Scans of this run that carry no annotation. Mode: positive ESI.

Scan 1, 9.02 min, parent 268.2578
# Vs (above 60% of base peak)
139.107	228.097
# S (25-60%)
189.935

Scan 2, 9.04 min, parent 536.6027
# Vs (above 60% of base peak)
282.279
# S (25-60%)
534.591
# M (5-25%)
180.981	228.123	247.816	283.284	298.342	299.303	300.347	317.175	363.792	453.789	471.792	475.302

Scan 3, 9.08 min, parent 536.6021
# Vs (above 60% of base peak)
536.609
# S (25-60%)
282.280
# M (5-25%)
228.121	363.787	453.791	471.787	534.591
# W (below 5%)
281.292	284.325	299.306	318.792	351.822	477.300	489.790

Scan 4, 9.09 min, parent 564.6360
# Vs (above 60% of base peak)
564.642
# S (25-60%)
228.120	310.304
# M (5-25%)
145.087	200.861	247.056	273.107	281.294	282.274	283.276	322.010	391.296	506.270	562.109

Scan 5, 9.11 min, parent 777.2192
# Vs (above 60% of base peak)
371.102	445.124
# S (25-60%)
223.064	267.005	341.013	355.070	372.098	429.092	640.437
# M (5-25%)
225.042	300.062	373.090	431.087	446.127

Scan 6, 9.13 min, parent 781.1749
# Vs (above 60% of base peak)
228.121	781.186
# S (25-60%)
356.061	457.318	640.440	778.579	778.806
# M (5-25%)
283.056	300.067	446.291	612.412	612.898	621.419	681.456

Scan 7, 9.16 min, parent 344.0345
# Vs (above 60% of base peak)
228.117
# M (5-25%)
147.053	206.103	228.199	261.898	284.800	286.087	288.140

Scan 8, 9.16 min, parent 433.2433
# Vs (above 60% of base peak)
228.121
# S (25-60%)
229.126
# M (5-25%)
169.036	197.013	231.082	254.023	374.235	388.126	431.382

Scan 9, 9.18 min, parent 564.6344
# Vs (above 60% of base peak)
564.643
# M (5-25%)
124.086	228.095	228.120	263.079	282.281	283.846	310.312	311.307	330.842	451.376	491.144	523.336	561.580

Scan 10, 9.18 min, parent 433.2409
# Vs (above 60% of base peak)
228.118
# M (5-25%)
210.104	213.026	228.091	229.124	257.120	308.204	349.125

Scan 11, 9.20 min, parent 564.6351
# Vs (above 60% of base peak)
564.641
# M (5-25%)
153.054	228.126	244.163	246.919	281.299	282.281	299.300	299.351	309.341	447.351	526.922	546.428	563.087

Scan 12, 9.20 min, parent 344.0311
# Vs (above 60% of base peak)
228.118
# M (5-25%)
177.112	226.104	227.100	229.124	234.044	262.880	342.266

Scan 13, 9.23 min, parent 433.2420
# Vs (above 60% of base peak)
228.119
# M (5-25%)
98.987	141.159	197.157	229.124	230.171	256.814	293.170	343.214	431.388
# W (below 5%)
231.081

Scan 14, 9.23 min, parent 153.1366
# Vs (above 60% of base peak)
153.139
# M (5-25%)
135.924

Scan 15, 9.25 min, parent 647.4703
# Vs (above 60% of base peak)
115.114	117.093	173.154
# S (25-60%)
159.138	175.134	231.199	233.175	349.256
# M (5-25%)
116.114	176.154	291.211	292.220	388.927	429.286

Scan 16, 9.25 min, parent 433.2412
# Vs (above 60% of base peak)
228.123
# M (5-25%)
183.132	203.055	222.096	228.200	229.119	231.066	249.914	361.905	365.140	413.251	428.751	430.319
# W (below 5%)
430.390

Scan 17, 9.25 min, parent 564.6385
# Vs (above 60% of base peak)
564.643
# M (5-25%)
228.124	267.263	273.192	282.278	299.290	300.302	310.309	311.315	312.364	351.236	441.322	447.394	561.420

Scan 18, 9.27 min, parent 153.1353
# Vs (above 60% of base peak)
96.045	110.067
# M (5-25%)
113.116

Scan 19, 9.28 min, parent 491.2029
# Vs (above 60% of base peak)
228.121
# S (25-60%)
286.082
# M (5-25%)
113.072	229.123	243.118	288.073	306.899	324.959	346.036	379.778	398.933	408.781	465.774	487.806

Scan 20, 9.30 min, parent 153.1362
# Vs (above 60% of base peak)
153.138
# S (25-60%)
153.112
# M (5-25%)
152.082

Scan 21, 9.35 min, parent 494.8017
# Vs (above 60% of base peak)
228.123
# S (25-60%)
222.009	288.076	363.790
# M (5-25%)
229.122	230.130	268.278	274.803	318.796	330.929	379.968	410.971	414.343	471.794

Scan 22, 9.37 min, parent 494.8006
# Vs (above 60% of base peak)
228.120	288.078	471.793
# S (25-60%)
174.013	199.794	229.127	230.026	242.287	253.144	274.792	286.078	373.785	453.759	490.803

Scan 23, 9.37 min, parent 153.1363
# Vs (above 60% of base peak)
153.139
# M (5-25%)
133.931

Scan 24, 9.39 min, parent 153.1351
# Vs (above 60% of base peak)
153.137
# M (5-25%)
97.075

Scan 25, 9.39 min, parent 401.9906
# Vs (above 60% of base peak)
228.120
# S (25-60%)
286.080
# M (5-25%)
221.009	363.000	371.252	399.386	400.248	400.305

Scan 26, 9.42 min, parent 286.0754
# Vs (above 60% of base peak)
228.119
# M (5-25%)
80.948	107.967	229.124	258.079
# W (below 5%)
284.156

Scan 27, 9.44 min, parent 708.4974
# Vs (above 60% of base peak)
551.325	607.386	663.463	706.806	708.505
# S (25-60%)
117.092	327.076	439.196	495.262	496.271	552.330	608.397	664.455	706.492

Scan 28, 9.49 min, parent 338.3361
# Vs (above 60% of base peak)
338.340
# M (5-25%)
149.127	258.815	275.200	298.047

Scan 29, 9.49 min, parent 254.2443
# Vs (above 60% of base peak)
254.248
# S (25-60%)
135.113	196.867	212.244
# M (5-25%)
138.906	212.814

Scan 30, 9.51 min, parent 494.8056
# Vs (above 60% of base peak)
228.120
# S (25-60%)
288.072	475.444
# M (5-25%)
131.085	155.023	264.051	285.808	286.076	289.070	345.017	363.804	453.795	471.794	489.805

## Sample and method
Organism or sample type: Homo sapiens
MS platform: maXis
Preparation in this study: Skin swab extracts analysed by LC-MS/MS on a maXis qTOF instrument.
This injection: material: skin swab extract
Title: skin swabs
